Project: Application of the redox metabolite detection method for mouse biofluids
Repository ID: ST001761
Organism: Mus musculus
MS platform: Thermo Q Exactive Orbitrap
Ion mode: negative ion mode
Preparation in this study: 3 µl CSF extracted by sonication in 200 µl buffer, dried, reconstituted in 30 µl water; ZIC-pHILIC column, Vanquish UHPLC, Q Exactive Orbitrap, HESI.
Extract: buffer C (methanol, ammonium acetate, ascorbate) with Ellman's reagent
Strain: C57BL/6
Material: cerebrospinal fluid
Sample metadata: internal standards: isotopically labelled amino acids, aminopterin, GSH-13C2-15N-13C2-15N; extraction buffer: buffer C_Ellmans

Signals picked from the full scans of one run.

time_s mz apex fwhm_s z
216 185.960 1.3e6 22 -
216 128.964 1.2e6 31 -
218 291.957 1.5e6 22 -
218 170.958 1.3e6 25 -
218 395.000 1.1e6 7 -
221 110.991 2.3e7 4 -
221 151.981 2.4e6 15 -
224 153.988 1.5e6 15 -
224 257.955 1.1e6 6 -
225 153.993 8.8e6 23 1
225 139.023 1.2e6 6 -
227 257.872 1.6e6 11 -
227 197.977 1.4e6 9 -
227 258.095 1.2e6 3 -
227 138.968 1.2e6 7 -
228 122.991 4.1e7 16 -
228 258.998 1.5e6 9 -
231 138.991 2.3e6 12 -
231 258.029 1.4e6 15 -
231 261.990 1.2e6 10 -
231 202.013 1.1e6 10 -
232 394.931 2.1e6 16 -
232 189.992 1.3e6 6 -
232 286.971 1.1e6 9 -
234 258.998 2.1e6 8 -
234 207.982 1.3e6 7 -
234 394.923 1.2e6 6 -
235 110.991 4.2e7 15 -
235 234.985 1.8e6 6 -
235 306.967 1.6e6 4 -
235 188.984 1.5e6 10 -
235 147.015 1.1e6 9 -
237 82.996 1.8e6 48 -
237 229.998 1.7e6 13 -
237 258.032 1.4e6 13 -
238 138.991 3.0e6 9 -
238 258.023 1.6e6 6 -
238 258.016 1.5e6 3 -
238 215.987 1.5e6 7 -
238 257.943 1.4e6 4 -
240 258.999 2.6e6 3 -
240 159.985 2.5e6 13 -
240 151.994 1.5e6 13 -
241 110.991 4.4e7 6 -
241 197.480 2.2e6 7 -
241 305.978 1.6e6 37 -
241 286.971 1.5e6 15 -
241 244.007 1.2e6 4 -
243 262.983 3.8e6 16 -
243 398.967 2.5e6 30 -
243 321.985 2.0e6 30 -
243 257.951 1.7e6 3 -
243 87.996 1.2e6 7 -
244 394.987 6.4e6 25 -
244 205.974 3.0e6 41 -
244 258.998 2.7e6 10 -
244 395.007 2.2e6 4 -
244 257.947 1.8e6 6 -
244 258.020 1.7e6 10 -
244 262.988 1.7e6 10 -
246 207.982 1.6e6 6 -
246 138.968 1.4e6 13 -
246 242.004 1.2e6 6 -
247 229.998 2.2e6 5 -
247 110.991 5.1e7 6 -
247 206.990 1.9e6 6 -
247 233.977 1.9e6 4 -
247 258.015 1.9e6 3 -
247 258.012 1.5e6 13 -
248 257.939 1.5e6 15 -
249 141.985 2.3e6 16 -
249 233.986 1.6e6 7 -
250 274.980 1.1e7 38 -
250 230.981 1.1e7 38 -
250 233.981 1.0e7 44 -
250 214.987 5.2e6 26 -
250 201.021 4.1e6 45 -
250 257.951 3.4e6 3 -
250 164.989 3.2e6 47 -
250 258.092 3.2e6 18 -
250 258.028 3.2e6 9 -
250 228.008 2.1e6 10 -
250 260.969 1.8e6 6 -
250 87.995 1.3e6 16 -
250 234.976 1.1e6 8 -
251 790.942 1.4e8 38 1
251 397.964 1.9e7 46 -
251 107.991 1.6e7 64 -
251 394.944 5.9e6 19 -
251 87.885 4.5e6 37 -
251 198.002 4.0e6 39 -
251 134.007 3.5e6 44 -
251 112.987 3.3e6 41 -
251 229.975 3.2e6 20 -
251 189.979 1.9e6 29 -
251 259.966 1.8e6 6 -
251 207.982 1.6e6 10 -
253 152.989 2.8e8 50 1
253 257.967 2.8e7 41 -
253 229.958 3.7e6 18 -
253 106.996 3.7e6 39 -
253 87.883 3.5e6 37 -
253 212.018 2.9e6 39 -
253 258.997 2.3e6 7 -
253 173.007 2.1e6 22 -
253 306.967 1.8e6 19 -
254 139.989 3.3e7 42 1
254 199.010 2.2e7 44 1
254 171.015 6.5e6 38 -
254 153.988 2.7e6 10 -
254 159.985 2.2e6 9 -
254 105.022 1.9e6 7 -
254 246.970 1.5e6 10 -
254 87.996 1.4e6 16 -
256 233.985 1.5e6 4 -
256 230.990 4.9e7 42 -
256 257.996 2.4e7 43 -
256 154.985 1.3e7 51 -
256 155.993 7.7e6 45 -
256 171.988 7.6e6 41 -
256 245.982 6.4e6 37 -
256 275.972 6.4e6 42 -
256 232.986 4.7e6 40 -
256 185.969 4.2e6 39 -
256 138.992 3.8e6 13 -
256 301.011 3.3e6 11 -
256 212.984 3.0e6 10 -
256 184.023 2.9e6 18 -
256 228.996 2.9e6 4 -
256 214.995 2.6e6 42 -
256 233.977 2.0e6 6 -
256 234.985 1.7e6 4 -
257 277.975 8.6e6 32 -
257 257.955 3.2e6 10 -
257 197.480 2.9e6 19 -
257 258.548 1.2e6 3 -
257 255.233 1.2e6 6 -
257 353.974 1.2e6 6 -
259 242.982 2.2e7 38 1
259 217.987 7.0e6 44 -
259 394.930 3.6e6 13 -
259 123.986 3.4e6 54 -
259 398.956 2.6e6 12 -
259 234.969 2.6e6 39 -
259 261.990 1.9e6 6 -
259 262.989 1.9e6 15 -
259 395.015 1.4e6 6 -
260 257.981 3.9e9 43 1
260 138.986 5.1e8 44 -
260 229.986 4.0e8 43 -
260 275.979 7.9e7 42 -
260 110.991 5.9e7 9 1
260 231.982 3.7e7 41 -
260 200.018 3.1e7 44 -
260 138.020 2.3e7 42 -
260 140.982 2.3e7 44 -
260 213.992 2.0e7 42 -
260 205.986 1.6e7 42 -
260 172.023 1.3e7 39 -
260 304.978 8.3e6 35 -
260 216.979 7.5e6 45 -
260 201.002 4.8e6 41 -
260 174.002 4.1e6 42 -
260 228.979 4.0e6 35 -
260 259.970 3.9e6 32 -
260 308.990 3.2e6 37 -
260 202.987 3.1e6 42 -
260 235.977 2.0e6 4 -
260 201.996 1.7e6 29 -
261 394.965 1.4e9 47 1
261 260.992 1.8e7 42 1
261 261.519 2.1e6 39 -
262 153.997 1.5e8 47 1
262 169.992 1.4e8 45 1
262 197.987 1.4e8 44 1
262 273.976 7.5e7 44 -
262 260.980 4.5e7 43 -
262 227.005 2.3e7 39 -
262 793.941 1.1e7 35 1
262 203.995 1.0e7 44 1
262 204.979 8.4e6 39 -
262 177.979 4.8e6 37 -
262 175.010 4.6e6 39 -
262 225.997 4.3e6 27 -
262 277.995 3.0e6 7 -
262 94.996 2.5e6 38 -
263 306.985 2.5e8 41 1
263 350.975 9.2e7 44 1
263 261.511 1.4e6 44 -
263 122.991 6.4e7 39 1
263 232.973 2.5e7 41 -
263 257.970 1.7e7 17 -
263 244.973 8.4e6 41 -
263 151.981 5.5e6 42 -
263 256.974 4.7e6 25 -
263 123.999 2.9e6 31 -
263 234.985 1.7e6 7 -
263 394.923 1.3e6 6 -
265 260.987 3.3e7 40 -
265 231.990 3.2e7 44 1
265 394.938 9.2e6 47 -
265 261.973 7.5e6 31 1
265 258.004 5.7e6 22 -
265 139.985 4.1e6 38 -
265 138.980 3.5e6 20 -
265 241.974 2.5e6 19 -
265 229.016 2.2e6 25 -
265 228.996 2.2e6 9 -
265 139.023 1.6e6 10 -
266 259.977 3.5e8 43 -
266 303.974 6.1e7 42 -
266 196.979 3.3e7 44 -
266 261.980 2.7e7 42 -
266 257.993 2.2e7 35 1
266 124.994 1.1e7 58 -
266 258.000 1.1e7 38 -
266 215.995 8.1e6 41 -
266 135.986 8.0e6 37 -
266 276.988 5.8e6 30 -
266 162.002 5.7e6 38 -
266 201.992 5.5e6 32 -
266 305.970 5.4e6 39 -
266 226.009 3.4e6 6 -
266 395.000 2.7e6 13 -
266 168.045 2.6e6 38 -
266 98.743 2.5e6 42 -
266 173.007 2.1e6 6 -
266 154.996 1.7e6 16 -
266 78.906 1.4e6 39 -
266 245.976 1.2e6 5 -
267 381.982 1.7e6 10 -
268 257.963 9.5e6 32 -
268 276.982 8.0e6 38 -
268 168.984 4.5e6 45 -
268 257.872 3.9e6 9 -
268 212.984 2.4e6 7 -
268 82.996 2.3e6 10 -
268 246.985 1.4e6 3 -
268 196.041 1.2e6 7 -
269 258.090 2.2e6 6 -
269 258.028 2.0e6 6 -
269 154.963 1.7e6 10 -
269 257.868 1.3e6 3 -
270 812.923 2.4e6 10 -
270 382.965 2.1e6 9 -
270 394.931 1.9e6 3 -
273 259.018 1.9e6 13 -
273 350.010 1.9e6 14 1
275 426.938 6.5e6 3 1
275 178.992 3.7e6 9 -
275 184.961 3.6e6 13 -
275 94.981 2.9e6 10 -
275 129.019 1.6e6 10 -
278 394.987 5.2e6 3 1
278 257.993 5.1e6 3 -
279 129.019 1.7e6 4 -
282 394.933 2.3e6 7 -
282 257.997 2.9e6 7 -
282 257.962 2.4e6 6 1
282 394.926 2.2e6 6 -
282 273.007 1.7e6 32 -
282 153.993 1.7e6 16 -
284 258.005 1.7e6 4 -
285 198.015 7.3e6 34 1
287 228.014 2.8e7 32 1
287 272.004 1.3e7 32 -
287 94.981 3.0e6 7 -
287 269.040 2.5e6 35 1
287 394.989 2.5e6 8 -
288 110.992 5.6e6 18 -
288 257.971 5.0e6 3 -
288 394.946 5.0e6 9 -
288 140.983 1.6e6 19 -
288 257.964 1.5e6 3 -
288 394.933 1.4e6 12 -
288 281.250 1.4e6 80 -
290 362.995 1.8e7 36 1
290 394.994 2.8e6 9 -
290 245.016 2.2e6 22 1
290 255.234 1.9e6 96 -
291 275.014 2.0e7 35 1
291 758.974 4.2e6 37 -
291 94.981 2.9e6 4 -
291 138.020 2.1e6 15 -
291 395.004 2.0e6 3 1
291 258.002 1.8e6 3 -
293 138.987 3.5e7 16 1
293 152.990 2.0e7 6 -
293 169.993 1.2e7 15 -
295 394.989 2.3e6 6 -
295 257.994 2.3e6 9 -
295 258.001 1.9e6 3 -
295 395.002 1.9e6 3 -
297 759.977 1.6e6 35 1
298 94.981 3.1e6 15 -
300 152.990 2.4e7 9 -
300 122.992 4.7e6 16 -
300 170.996 1.2e6 18 -
303 89.025 1.3e6 6 -
306 110.991 2.8e6 21 -
306 395.001 1.4e6 3 1
306 258.000 1.3e6 3 -
307 257.997 2.3e6 3 -
307 257.964 1.2e6 4 -
310 122.991 2.3e6 6 -
311 426.939 3.7e6 3 -
311 394.988 1.2e6 5 -
311 395.002 1.2e6 4 -
313 89.025 6.5e6 6 -
321 89.025 8.9e6 12 -
321 94.981 3.1e6 10 -
323 426.939 3.7e6 6 -
323 394.987 1.2e6 3 -
326 257.983 4.8e8 3 1
326 138.987 6.0e7 6 1
326 229.988 4.5e7 3 1
326 306.987 4.1e7 3 1
326 153.997 2.3e7 24 -
326 169.992 1.2e7 9 -
326 275.981 1.1e7 3 -
326 273.978 9.8e6 3 1
326 303.976 8.9e6 3 1
326 122.992 6.0e6 6 1
326 261.981 3.8e6 3 -
326 200.018 3.5e6 6 -
326 107.992 3.1e6 6 -
326 232.975 2.8e6 3 1
326 227.006 2.6e6 3 -
326 242.983 2.5e6 3 -
326 213.993 2.5e6 6 -
326 199.011 2.4e6 6 -
326 154.964 2.3e6 6 -
326 394.946 2.3e6 4 -
326 205.987 1.8e6 6 -
326 148.995 1.6e6 6 -
326 233.983 1.3e6 3 -
326 276.989 1.3e6 6 -
326 172.023 1.3e6 6 -
326 155.993 1.1e6 9 -
326 203.996 1.1e6 6 -
326 135.987 1.1e6 6 -
329 89.025 7.5e6 9 -
332 129.020 3.0e6 33 -
338 89.025 7.5e6 13 -
338 394.987 1.5e6 6 1
346 257.982 1.0e8 3 1
346 306.986 2.2e7 3 1
346 790.943 1.9e7 6 1
346 138.986 1.3e7 6 1
346 229.987 9.7e6 3 1
346 152.989 8.7e6 6 1
346 426.938 4.9e6 3 1
346 350.976 2.6e6 3 1
346 394.939 2.1e6 3 1
346 275.980 2.0e6 3 -
346 110.991 1.8e6 6 -
346 273.977 1.7e6 3 1
346 178.992 1.7e6 6 -
346 122.991 1.7e6 6 1
346 303.975 1.5e6 3 1
346 138.020 1.1e6 46 -
346 148.994 1.1e6 6 -
351 394.946 2.1e6 4 -
352 89.025 4.1e6 6 -
353 394.940 1.3e6 4 -
355 111.009 1.2e6 6 -
358 147.030 1.5e6 4 -
361 99.009 1.1e6 9 -
362 306.985 1.4e7 13 1
362 260.993 1.3e6 4 1
362 394.966 1.8e8 5 1
362 135.971 1.2e6 9 -
362 112.988 1.2e6 9 -
368 85.029 1.2e6 18 -
369 790.942 1.4e7 7 1
369 138.986 4.6e6 15 -
369 426.937 3.8e6 6 -
369 112.988 1.4e6 7 -
369 135.971 1.1e6 18 -
372 129.019 1.2e7 25 1
372 173.009 5.0e6 25 1
372 233.030 2.6e6 27 1
372 142.999 2.3e6 22 1
372 111.009 2.3e6 21 1
372 190.036 2.0e6 36 -
372 99.009 1.9e6 10 1
372 347.026 1.3e6 27 -
374 112.988 1.5e6 7 -
377 426.938 2.2e6 4 1
378 364.992 5.5e7 6 1
378 391.033 2.9e6 31 -
378 378.989 1.5e6 4 1
378 321.002 1.5e6 6 1
378 394.989 1.4e6 4 -
378 394.939 1.2e6 3 -
378 291.009 1.1e6 4 1
380 274.001 8.2e6 7 1
380 230.011 2.5e6 7 1
380 111.009 2.0e6 33 -
380 112.988 1.3e6 7 -
